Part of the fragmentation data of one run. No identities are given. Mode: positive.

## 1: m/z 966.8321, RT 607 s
964.9619 : 9
725.1179 : 9
700.5540 : 10
696.8662 : 10
535.1960 : 9
496.5754 : 16
495.5677 : 19
495.3026 : 23
494.5630 : 100
478.9776 : 9
446.8798 : 9
431.0562 : 9
430.9103 : 15
388.8402 : 9
363.1913 : 9
358.9750 : 13
355.1917 : 9
340.9749 : 10
294.9399 : 10
288.9164 : 9
269.9493 : 9
255.9763 : 9

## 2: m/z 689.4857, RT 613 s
687.3464 : 31
686.9499 : 56
686.6061 : 39
685.7630 : 38
655.3941 : 41
646.0072 : 29
522.5963 : 28
484.7623 : 26
480.5474 : 42
472.8996 : 29
430.9185 : 27
420.8742 : 29
418.7701 : 29
415.9484 : 26
345.8435 : 29
311.2919 : 39
283.9820 : 26
267.0927 : 30
255.1398 : 36
226.9487 : 100
173.1529 : 31
158.9585 : 31

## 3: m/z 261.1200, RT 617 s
259.1224 : 61
258.2795 : 100
252.7135 : 44
223.1911 : 56
219.1363 : 54
197.0270 : 52
193.0829 : 57
189.9788 : 59
158.1139 : 53
133.8484 : 46
120.9976 : 43
114.0596 : 44

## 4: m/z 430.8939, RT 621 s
429.3213 : 7
428.2975 : 6
428.2269 : 5
391.1436 : 6
371.1662 : 4
369.2018 : 4
365.1366 : 4
362.3430 : 6
347.2032 : 4
330.2419 : 5
320.8698 : 10
309.1956 : 5
279.9683 : 5
227.9564 : 11
227.0372 : 5
226.9519 : 100
223.9590 : 7
184.8881 : 5
175.1121 : 5
158.9623 : 13
149.0241 : 5
116.9902 : 4

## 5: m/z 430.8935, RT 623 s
429.3182 : 7
429.2625 : 7
429.2337 : 5
429.1658 : 4
428.7330 : 4
428.3869 : 4
428.2716 : 4
417.1218 : 4
416.2524 : 4
314.3187 : 5
312.3107 : 4
311.2993 : 8
294.9430 : 4
282.8794 : 5
281.7024 : 4
268.9594 : 4
227.9528 : 13
226.9533 : 100
220.9400 : 4
184.8863 : 4
158.9621 : 13
127.1470 : 5

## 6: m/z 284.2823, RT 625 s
282.2772 : 51
280.7478 : 76
268.3033 : 53
267.2844 : 57
266.2846 : 63
254.2089 : 51
251.2065 : 57
243.8826 : 50
238.0223 : 53
236.8539 : 51
226.1592 : 100
213.1818 : 71
210.2253 : 77
208.1327 : 51
202.9767 : 56
195.1736 : 60
184.2050 : 57
128.1100 : 73
111.0823 : 53

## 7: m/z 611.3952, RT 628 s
609.7535 : 65
609.6818 : 46
609.5836 : 51
609.0726 : 47
608.9452 : 72
608.7593 : 100
608.4371 : 71
605.5364 : 47
586.0330 : 52
582.3915 : 53
578.4838 : 46
576.3710 : 53
545.8150 : 47
404.9569 : 55
404.9140 : 52
336.9219 : 46
288.2031 : 54
283.2585 : 45
269.8742 : 61
226.9528 : 71
200.9506 : 52
173.1581 : 51

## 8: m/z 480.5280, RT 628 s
478.5533 : 79
476.0205 : 70
469.7451 : 98
461.3032 : 71
447.2755 : 77
443.2943 : 70
441.3062 : 62
429.9745 : 100
413.7389 : 68
374.7096 : 93
343.2684 : 91
254.2870 : 98
242.2754 : 73
228.2635 : 75

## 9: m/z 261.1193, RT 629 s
259.2798 : 93
259.1352 : 83
175.9505 : 100
136.0888 : 95

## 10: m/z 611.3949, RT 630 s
609.6777 : 40
609.4304 : 58
608.9515 : 100
608.6437 : 62
607.4409 : 47
578.3744 : 47
576.8989 : 50
576.8342 : 39
576.3891 : 79
542.3340 : 55
492.5684 : 46
474.9622 : 41
472.9604 : 42
441.2942 : 62
378.9072 : 47
362.9155 : 42
309.3358 : 53
272.1941 : 41
243.1718 : 41
226.9516 : 60
214.1568 : 45
122.0926 : 42

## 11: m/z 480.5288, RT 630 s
478.7911 : 62
477.3594 : 66
463.7563 : 68
442.3373 : 70
442.2939 : 64
441.2889 : 57
415.1981 : 71
411.2011 : 62
373.2475 : 75
348.7144 : 98
306.2458 : 68
286.3078 : 96
269.8680 : 68
265.7740 : 86
256.2920 : 91
243.2882 : 98
233.2842 : 100
226.9444 : 95
184.8921 : 95

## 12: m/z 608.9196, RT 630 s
606.7034 : 47
606.4006 : 70
605.4374 : 100
601.4645 : 52
600.4254 : 55
577.3879 : 49
563.0510 : 53
540.8989 : 47
539.4597 : 53
509.3197 : 49
476.3208 : 47
472.9172 : 51
447.9077 : 51
430.9206 : 100
388.7937 : 60
355.1923 : 82
336.9209 : 54
283.2750 : 48
266.8490 : 53
254.2791 : 57
226.9543 : 49
185.8920 : 54

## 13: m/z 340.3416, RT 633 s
338.3389 : 100
338.1110 : 38
321.3227 : 35
253.1979 : 31
239.2277 : 41
200.0867 : 29
197.7933 : 37
193.1881 : 35

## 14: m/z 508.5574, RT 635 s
506.5647 : 30
505.5342 : 29
505.2150 : 40
465.0912 : 32
442.4499 : 28
442.3094 : 28
441.2931 : 68
439.1537 : 100
437.1851 : 32
420.6713 : 30
388.8535 : 30
375.8213 : 28
374.8826 : 31
373.7831 : 38
372.9678 : 35
371.1653 : 52
346.8001 : 34
306.8966 : 32
304.9800 : 30
304.9036 : 30
270.3122 : 30
256.2926 : 28

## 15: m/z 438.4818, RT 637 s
411.3511 : 44
384.9034 : 51
373.1712 : 44
372.1723 : 53
371.1720 : 100
362.3362 : 52
352.7366 : 63
315.1812 : 51
301.1824 : 52
265.8329 : 43
253.8894 : 47
242.2834 : 41
190.9076 : 48
185.8896 : 51
169.0894 : 57
150.0271 : 58
131.8371 : 67

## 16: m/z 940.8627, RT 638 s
873.8638 : 9
740.8807 : 8
634.8940 : 11
634.8528 : 9
629.4637 : 10
524.6000 : 11
523.6046 : 24
522.5997 : 100
505.8859 : 8
488.8867 : 8
465.2197 : 9
432.9149 : 9
430.9146 : 14
420.8915 : 9
362.9319 : 16
343.2399 : 9
289.9466 : 11
265.9691 : 10
226.9898 : 9
226.9511 : 47
206.0655 : 8
203.0540 : 10

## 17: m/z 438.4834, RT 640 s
431.2596 : 34
422.8245 : 45
421.3607 : 34
406.2203 : 34
387.1593 : 38
377.9263 : 39
373.2246 : 38
372.1636 : 44
371.1690 : 100
357.2960 : 34
357.1493 : 35
327.1033 : 40
325.1624 : 35
293.0929 : 35
254.8763 : 34
234.8891 : 35
214.2513 : 38
195.9282 : 38
172.0054 : 34
161.1365 : 35
158.9637 : 33
144.9179 : 39

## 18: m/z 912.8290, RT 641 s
910.6682 : 17
910.5563 : 12
813.7708 : 11
646.9745 : 11
631.2419 : 10
589.4646 : 10
580.2690 : 11
579.2546 : 18
545.8485 : 9
537.2147 : 11
524.3819 : 12
495.5650 : 17
494.5642 : 100
426.1294 : 10
396.2224 : 13
390.2866 : 10
379.9214 : 10
371.1667 : 10
301.2305 : 13
226.9525 : 16
184.0758 : 15
158.9630 : 15

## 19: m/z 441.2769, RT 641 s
439.5049 : 32
439.3270 : 3
439.2895 : 3
438.5026 : 100
438.2483 : 3
432.5207 : 4
399.2663 : 3
391.8487 : 3
361.7751 : 3
317.0844 : 2
315.1588 : 5
306.8999 : 6
288.9278 : 3
287.3593 : 3
286.3178 : 4
274.9758 : 3
235.1299 : 5
226.9553 : 5
216.9325 : 3
204.8641 : 3
190.9017 : 3
136.0727 : 3

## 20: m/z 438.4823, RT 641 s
436.2622 : 69
406.2279 : 71
399.2027 : 91
389.1626 : 73
371.1747 : 73
371.1508 : 67
324.8608 : 71
293.1607 : 91
284.2874 : 82
265.1481 : 100
263.1330 : 80
214.2564 : 76
212.8074 : 64
165.0095 : 76
158.9660 : 64
149.0193 : 71

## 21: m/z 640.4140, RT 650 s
637.7026 : 30
637.5417 : 31
636.7001 : 29
634.8662 : 29
630.4527 : 33
608.5276 : 28
507.2148 : 29
507.1406 : 40
501.8371 : 30
472.2072 : 31
446.3123 : 31
437.8679 : 30
371.2351 : 29
371.1744 : 33
369.2017 : 30
353.2965 : 28
311.3023 : 47
308.9086 : 35
243.1809 : 39
232.2061 : 28
226.9503 : 100
200.9458 : 31

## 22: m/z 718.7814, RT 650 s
716.7809 : 38
715.5411 : 30
715.4399 : 37
714.6044 : 36
603.3494 : 42
583.8815 : 35
514.6961 : 31
456.8368 : 32
442.3144 : 43
430.9228 : 56
378.8780 : 37
332.9199 : 36
322.3151 : 34
298.1567 : 31
265.9717 : 59
243.9350 : 36
243.8486 : 33
242.9233 : 36
231.1943 : 33
226.9510 : 100
216.9235 : 34
133.0942 : 37

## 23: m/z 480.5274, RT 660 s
478.5352 : 42
478.2814 : 36
477.3194 : 42
477.3073 : 52
442.3055 : 100
441.2966 : 36
440.1024 : 49
437.3345 : 65
413.2650 : 48
413.2123 : 45
395.1523 : 62
373.2505 : 70
371.1541 : 55
362.9109 : 52
355.0602 : 51
343.1201 : 51
338.1765 : 49
333.1229 : 58
300.8429 : 47
243.9384 : 45
226.9453 : 49
166.0847 : 51

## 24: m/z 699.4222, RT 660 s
697.4505 : 15
697.3964 : 10
696.6552 : 10
638.5665 : 10
632.4783 : 33
631.4658 : 45
630.4515 : 20
629.4535 : 26
618.0836 : 10
597.8518 : 10
566.9205 : 17
537.9709 : 10
526.8077 : 10
498.8932 : 15
430.9105 : 76
362.9221 : 31
242.9230 : 10
226.9517 : 100
182.1309 : 9
158.9669 : 55
144.0993 : 12
142.9396 : 10

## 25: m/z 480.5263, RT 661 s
478.3014 : 34
477.3349 : 36
443.4791 : 57
443.1146 : 49
442.2910 : 100
441.2923 : 57
402.7616 : 38
355.7400 : 36
355.4285 : 41
329.3493 : 52
274.9693 : 47
256.2969 : 47
241.2638 : 53
228.2685 : 43
226.9444 : 37
184.8866 : 36
149.0242 : 41

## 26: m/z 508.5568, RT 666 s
506.5643 : 50
505.2948 : 43
499.3438 : 46
492.5582 : 53
491.5340 : 43
488.9869 : 43
488.3501 : 43
441.2927 : 74
439.1481 : 52
429.3683 : 46
425.1805 : 39
373.2127 : 48
372.2099 : 50
371.1618 : 100
337.8953 : 56
306.8938 : 38
294.3170 : 44
284.2907 : 39
256.2674 : 48
243.2865 : 41
221.1355 : 41
184.8839 : 42

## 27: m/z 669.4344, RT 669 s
667.5158 : 13
667.4023 : 15
667.2795 : 12
666.9913 : 12
666.9505 : 15
666.6182 : 18
632.4683 : 17
631.4664 : 100
629.4573 : 17
585.3555 : 13
554.4100 : 12
536.9072 : 12
469.3109 : 11
430.9107 : 29
362.9265 : 35
311.2909 : 20
310.9520 : 11
284.2707 : 12
283.2664 : 46
226.9502 : 76
161.0180 : 11
158.9628 : 11

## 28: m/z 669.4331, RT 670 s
667.4109 : 11
666.9952 : 24
646.9773 : 12
640.4484 : 10
632.4785 : 16
631.4741 : 100
629.4616 : 13
498.9018 : 10
430.9182 : 27
385.3851 : 11
366.9016 : 10
330.7575 : 11
327.2235 : 11
311.2968 : 16
284.2635 : 16
283.2652 : 19
272.7081 : 11
265.9668 : 15
250.1809 : 10
226.9521 : 57
158.9677 : 37
142.9393 : 18

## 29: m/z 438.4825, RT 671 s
436.9699 : 34
436.4894 : 27
435.2160 : 44
417.3222 : 45
410.3989 : 41
408.2407 : 35
374.1637 : 67
372.1760 : 32
371.1592 : 100
347.2335 : 41
337.1975 : 39
321.1521 : 40
320.8606 : 30
259.1166 : 35
242.2872 : 38
226.9579 : 52
214.2532 : 57
186.8812 : 51
184.8923 : 33
158.9663 : 50

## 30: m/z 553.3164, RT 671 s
551.6303 : 8
551.3553 : 18
551.3114 : 5
550.6254 : 21
543.8699 : 4
538.2996 : 5
499.2874 : 11
498.2834 : 36
497.2791 : 100
487.7212 : 5
483.2658 : 4
442.7257 : 4
441.2150 : 7
369.7726 : 5
352.9022 : 5
337.2195 : 4
310.2961 : 4
285.1442 : 4
218.0717 : 4
217.0882 : 4
215.0842 : 4
122.0994 : 5

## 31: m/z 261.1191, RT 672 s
259.1839 : 100
259.1196 : 88
235.1944 : 68

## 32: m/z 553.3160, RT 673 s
551.3480 : 11
551.0345 : 4
550.7029 : 4
550.6314 : 14
550.5821 : 4
520.5911 : 4
499.2906 : 7
498.2821 : 37
497.2768 : 100
487.2318 : 4
486.9814 : 5
442.2124 : 9
441.2724 : 4
441.2127 : 17
385.1462 : 6
313.1694 : 4
292.1219 : 4
254.2723 : 4
235.9572 : 4
235.0532 : 4
226.9450 : 4
200.9544 : 4

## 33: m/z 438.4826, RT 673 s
436.1991 : 49
394.2114 : 46
372.1799 : 35
371.1627 : 100
320.8622 : 39
289.0177 : 35
271.1211 : 38
260.8807 : 39
254.8693 : 45
244.2868 : 44
242.2780 : 94
235.1325 : 40
214.2569 : 46
211.1467 : 37
185.8808 : 37
177.0715 : 41
158.9582 : 45
137.1308 : 42

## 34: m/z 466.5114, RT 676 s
464.5177 : 100
464.3916 : 49
464.3230 : 69
464.1922 : 25
463.7847 : 52
448.2750 : 48
386.9913 : 39
383.1640 : 40
377.0489 : 52
362.2075 : 54
329.1188 : 36
329.0611 : 39
299.1240 : 41
262.8624 : 36
243.1071 : 36
242.2852 : 34
226.9502 : 37
215.1222 : 49
184.8897 : 35
158.9638 : 91

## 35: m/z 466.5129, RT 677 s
464.5549 : 28
464.5226 : 63
464.2826 : 93
463.2810 : 100
431.2852 : 23
424.1645 : 24
376.1493 : 34
362.9336 : 24
355.2343 : 31
333.0518 : 23
293.1513 : 31
265.9651 : 44
262.8690 : 27
243.1165 : 25
240.2731 : 24
239.1515 : 23
226.9532 : 46
215.2567 : 31
208.9926 : 26
158.9639 : 27
139.1031 : 26
111.1246 : 28

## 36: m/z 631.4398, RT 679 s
629.5700 : 16
629.4800 : 17
598.3949 : 11
587.4573 : 10
566.8863 : 18
561.4006 : 11
509.8600 : 11
498.8986 : 13
431.9223 : 14
430.9140 : 64
363.9335 : 11
362.9268 : 100
359.2367 : 12
294.9349 : 38
281.9140 : 11
253.0689 : 11
234.1946 : 10
226.9521 : 86
214.1544 : 10
158.9639 : 36
156.9878 : 12
142.9408 : 42

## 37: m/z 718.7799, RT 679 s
716.7910 : 100
716.4062 : 34
715.6046 : 36
715.5382 : 68
715.4117 : 38
649.5636 : 46
636.5544 : 39
632.4919 : 35
620.8753 : 44
509.6129 : 39
485.9257 : 37
474.1786 : 34
458.8502 : 32
448.2500 : 33
446.8803 : 45
401.9342 : 34
362.9326 : 60
356.2591 : 35
355.2649 : 48
310.9172 : 36
266.7619 : 32
226.9481 : 55

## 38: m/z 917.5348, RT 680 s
915.6817 : 17
914.7018 : 24
886.5522 : 19
885.5519 : 19
800.5421 : 17
639.3424 : 14
639.2791 : 45
608.2493 : 19
607.3257 : 13
607.2534 : 31
580.2640 : 31
579.2600 : 100
577.2737 : 13
565.2457 : 31
552.2686 : 18
521.2448 : 16
504.2456 : 14
503.2458 : 15
494.5586 : 16
430.9125 : 27
257.0986 : 15
226.9512 : 28

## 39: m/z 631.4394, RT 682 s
629.9028 : 17
629.5568 : 19
629.4446 : 32
628.5768 : 16
609.0790 : 18
599.8995 : 18
576.3809 : 15
561.2350 : 17
498.8960 : 26
430.9140 : 51
363.9175 : 17
362.9266 : 75
298.9759 : 18
294.9334 : 27
286.9820 : 15
231.1888 : 15
226.9538 : 38
158.9616 : 36
156.8056 : 16
155.1527 : 15
142.9395 : 100
90.9792 : 22

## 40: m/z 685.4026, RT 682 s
683.4358 : 100
682.4640 : 26
681.7623 : 27
652.4130 : 24
643.4362 : 25
631.4872 : 24
621.4421 : 27
573.8656 : 23
538.5177 : 25
515.2799 : 28
480.8712 : 35
442.3489 : 25
430.9146 : 23
352.8411 : 27
320.8704 : 25
283.2686 : 23
257.1022 : 31
256.2350 : 31
253.8766 : 29
226.9440 : 25
219.0985 : 26
215.1630 : 25

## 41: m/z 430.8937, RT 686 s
429.3719 : 7
429.3163 : 14
429.2724 : 9
428.3520 : 5
393.3032 : 7
362.9314 : 7
312.3036 : 6
295.0204 : 6
294.9309 : 6
250.8817 : 5
227.9572 : 5
226.9506 : 100
183.0857 : 6
182.9727 : 6
159.9585 : 6
158.9644 : 21
147.1350 : 7

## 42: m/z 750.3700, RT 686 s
748.8559 : 10
747.8494 : 39
747.5237 : 12
746.8406 : 57
712.3739 : 18
711.3807 : 22
710.3853 : 31
709.4647 : 9
709.3758 : 100
700.2010 : 10
670.4583 : 10
608.4978 : 10
547.4713 : 10
499.3165 : 9
494.5669 : 10
466.3177 : 10
463.2242 : 12
379.9283 : 11
312.0716 : 9
240.9667 : 12
226.9527 : 10
158.9621 : 12

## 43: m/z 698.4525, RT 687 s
696.5082 : 19
696.0280 : 17
695.6406 : 13
694.6163 : 28
689.9507 : 10
664.6140 : 9
633.4778 : 22
632.4705 : 51
631.4736 : 100
566.8932 : 15
558.8755 : 9
430.9142 : 21
362.9212 : 10
312.2906 : 16
311.3028 : 14
309.2869 : 10
260.8881 : 10
243.1660 : 9
226.9515 : 72
158.9664 : 16
142.9411 : 15
111.9106 : 10

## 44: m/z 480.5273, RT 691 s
478.5391 : 46
478.2910 : 32
477.2641 : 32
476.2866 : 34
464.9147 : 39
441.2987 : 100
441.1107 : 42
413.2259 : 36
395.1339 : 34
393.2531 : 33
385.2395 : 36
383.3859 : 33
355.2302 : 43
340.0541 : 39
284.3046 : 49
256.2969 : 44
243.9437 : 36
238.2656 : 33
213.1069 : 37
209.0358 : 34
183.2129 : 32
179.1011 : 35

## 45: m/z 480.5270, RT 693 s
478.4141 : 42
478.3057 : 47
477.3217 : 46
472.2429 : 42
446.2755 : 47
442.3043 : 100
441.2992 : 100
430.9211 : 56
410.9958 : 58
384.3530 : 49
381.3817 : 41
352.9084 : 47
343.1145 : 41
321.8587 : 42
296.3354 : 55
280.1254 : 49
256.2732 : 40
242.9239 : 43
228.2358 : 55
226.9533 : 78
184.8896 : 46
152.0769 : 42

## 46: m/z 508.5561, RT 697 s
506.5588 : 100
506.5285 : 48
506.2839 : 39
506.2436 : 45
447.3228 : 38
441.3035 : 41
439.1498 : 54
437.2275 : 61
421.9984 : 37
371.1605 : 44
297.3297 : 37
297.1753 : 43
284.2984 : 50
265.1030 : 42
258.2778 : 46
255.2578 : 40
254.2806 : 47
244.1444 : 42
185.2117 : 41
176.0248 : 48
158.9612 : 42
148.1026 : 41

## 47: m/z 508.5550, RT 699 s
506.5637 : 81
506.5213 : 66
505.8075 : 37
505.7717 : 33
505.2661 : 32
474.3235 : 33
442.2466 : 33
371.1646 : 30
364.7024 : 33
328.1829 : 31
304.8846 : 44
270.3157 : 50
257.2639 : 57
256.3016 : 52
256.2630 : 100
254.2806 : 36
230.9005 : 30
226.9519 : 88
200.9486 : 35
146.1202 : 30
135.1198 : 30
135.0019 : 32

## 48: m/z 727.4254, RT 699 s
725.5662 : 14
724.6217 : 14
687.4398 : 19
686.4356 : 71
685.4322 : 100
657.3795 : 11
569.4427 : 9
524.8252 : 13
456.8402 : 9
372.2321 : 10
371.1692 : 10
353.2398 : 9
352.9069 : 9
348.1450 : 9
320.8762 : 18
304.2220 : 9
299.9700 : 9
252.8776 : 19
243.1804 : 10
226.9510 : 13
160.0087 : 9
158.9644 : 17

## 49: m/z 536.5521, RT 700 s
534.5651 : 26
533.8549 : 22
533.5433 : 30
533.3694 : 22
532.7988 : 26
513.3005 : 26
496.5043 : 25
494.5240 : 24
493.5376 : 36
464.5092 : 23
408.4115 : 23
403.1317 : 23
368.3942 : 25
284.2935 : 100
283.8101 : 26
283.3108 : 23
276.0717 : 25
274.8099 : 24
257.2733 : 23
240.9075 : 24
101.0797 : 23
94.8790 : 26

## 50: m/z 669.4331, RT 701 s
667.3937 : 17
634.9045 : 7
632.4714 : 34
631.4675 : 100
629.4402 : 11
532.0227 : 8
498.8965 : 14
430.9098 : 19
364.9415 : 7
362.9305 : 9
352.8393 : 8
312.2917 : 7
311.2913 : 23
289.1390 : 8
283.2603 : 10
227.9588 : 7
226.9465 : 16
214.1356 : 9
165.0141 : 7
159.9632 : 7
158.9669 : 10
142.9367 : 11

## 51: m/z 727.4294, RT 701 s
725.4486 : 7
687.4454 : 14
686.4356 : 55
685.5228 : 7
685.4305 : 100
658.4271 : 7
473.3439 : 7
420.8876 : 7
389.2672 : 7
381.1621 : 7
362.9270 : 11
346.2756 : 7
278.1323 : 6
226.9511 : 19
205.0828 : 9
198.0839 : 6
184.8886 : 8
165.0243 : 9
162.9117 : 8
158.9655 : 10
151.1522 : 7
126.0937 : 7

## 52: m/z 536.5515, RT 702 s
534.5645 : 55
533.8351 : 60
533.5367 : 56
533.4395 : 60
521.5099 : 59
493.5592 : 95
489.8238 : 56
473.7919 : 59
448.8434 : 55
408.2161 : 60
405.2179 : 59
401.9394 : 58
385.4068 : 58
371.1703 : 59
336.9268 : 89
329.1220 : 64
324.3589 : 62
284.2929 : 100
282.3112 : 59
254.2887 : 62
158.9787 : 74
144.0829 : 69

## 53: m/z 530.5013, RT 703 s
528.5482 : 24
528.4333 : 7
527.8276 : 8
526.1783 : 8
521.0868 : 8
507.0804 : 7
469.8057 : 9
463.1756 : 8
371.1776 : 8
365.0490 : 9
362.9277 : 14
324.2618 : 7
294.9352 : 8
293.2049 : 10
227.9767 : 8
226.9535 : 100
226.7494 : 7
202.1017 : 7
200.9405 : 7
165.1731 : 10
158.9632 : 13
122.0573 : 7

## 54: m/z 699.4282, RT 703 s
697.6602 : 18
697.5881 : 16
697.4552 : 19
696.6502 : 12
669.4818 : 17
633.4735 : 42
632.4661 : 71
631.4731 : 85
530.5334 : 13
516.9562 : 12
498.8981 : 22
431.9250 : 13
430.9116 : 100
420.2333 : 13
398.3004 : 12
362.9261 : 39
265.9717 : 17
226.9548 : 63
182.0560 : 13
158.9636 : 31
142.9385 : 50
101.1000 : 13

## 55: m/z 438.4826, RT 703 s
418.2854 : 48
413.1887 : 64
403.2448 : 67
374.1628 : 70
373.1642 : 69
371.1599 : 86
369.1941 : 74
354.6820 : 49
270.3126 : 58
253.8919 : 53
215.0137 : 73
214.2548 : 100
212.2328 : 64
140.1068 : 64

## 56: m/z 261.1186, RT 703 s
259.1609 : 98
259.1155 : 100
259.0936 : 79
258.2838 : 100
241.1879 : 91
241.0380 : 81
217.7598 : 84
173.1110 : 91

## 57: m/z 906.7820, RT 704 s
904.5704 : 16
903.5642 : 37
902.5804 : 14
885.5552 : 12
704.8708 : 15
634.8830 : 19
632.4676 : 21
631.4690 : 40
626.2621 : 20
578.2808 : 13
566.8895 : 13
565.2454 : 13
538.2550 : 12
498.8932 : 13
494.2688 : 15
430.9141 : 22
363.9356 : 13
362.9261 : 31
294.9393 : 13
226.9506 : 100
158.9650 : 17
135.0808 : 13

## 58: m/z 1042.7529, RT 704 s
1040.4025 : 20
1039.7678 : 15
1039.4038 : 11
971.4148 : 15
906.8276 : 16
838.8408 : 14
772.8763 : 15
770.8539 : 19
699.4557 : 17
633.4780 : 12
631.4738 : 38
566.8922 : 15
537.5701 : 13
498.8990 : 11
488.8987 : 10
437.0771 : 10
430.9115 : 40
362.9248 : 22
227.9617 : 10
226.9508 : 100
174.9567 : 12
72.0963 : 12

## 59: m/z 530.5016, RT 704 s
528.5353 : 15
528.4029 : 13
527.8358 : 8
514.8939 : 10
496.3318 : 8
476.9537 : 9
448.9769 : 8
392.8885 : 9
378.9005 : 8
363.1609 : 9
362.9203 : 12
354.8875 : 11
323.7346 : 8
297.0884 : 11
262.9031 : 8
242.9365 : 8
236.9057 : 8
227.9505 : 10
226.9506 : 100
193.2236 : 9
184.1049 : 8
107.0830 : 9

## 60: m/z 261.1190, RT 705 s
259.1249 : 72
259.0187 : 50
218.1472 : 65
188.9730 : 63
159.1237 : 77
148.0560 : 58
141.8172 : 78
132.9356 : 73
121.0631 : 70
90.9827 : 100

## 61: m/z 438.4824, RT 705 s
436.4066 : 29
436.2154 : 28
435.7499 : 31
373.1695 : 32
372.1638 : 37
371.1581 : 100
350.3766 : 37
337.1335 : 32
331.6894 : 40
316.1345 : 40
301.9241 : 31
286.3193 : 31
284.2867 : 31
282.2768 : 40
258.8657 : 46
186.2362 : 31
149.9753 : 31

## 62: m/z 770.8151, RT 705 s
768.5897 : 11
768.4576 : 8
767.4361 : 19
766.3416 : 7
735.5403 : 8
699.4489 : 10
663.5699 : 6
634.8757 : 14
632.4730 : 27
631.4678 : 28
566.8858 : 19
498.9026 : 18
438.5379 : 6
430.9127 : 24
415.1035 : 6
365.0065 : 6
362.9246 : 13
336.9330 : 6
228.9540 : 11
226.9517 : 100
158.9663 : 20
142.9455 : 8

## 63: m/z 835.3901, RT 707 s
768.4413 : 22
767.4426 : 26
702.8643 : 25
634.8692 : 18
633.4788 : 12
632.4582 : 17
631.4720 : 32
608.6016 : 11
566.8936 : 38
524.7460 : 11
498.8936 : 21
496.9051 : 11
481.5470 : 12
430.9124 : 23
362.9225 : 31
294.9334 : 12
226.9498 : 100
169.0968 : 11
158.9911 : 11
158.9637 : 22
146.1254 : 11
91.0626 : 13

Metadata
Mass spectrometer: maXis
Run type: blank
Method: LC-ESI-qToF MS/MS, maXis
Project: Cyanobacteria
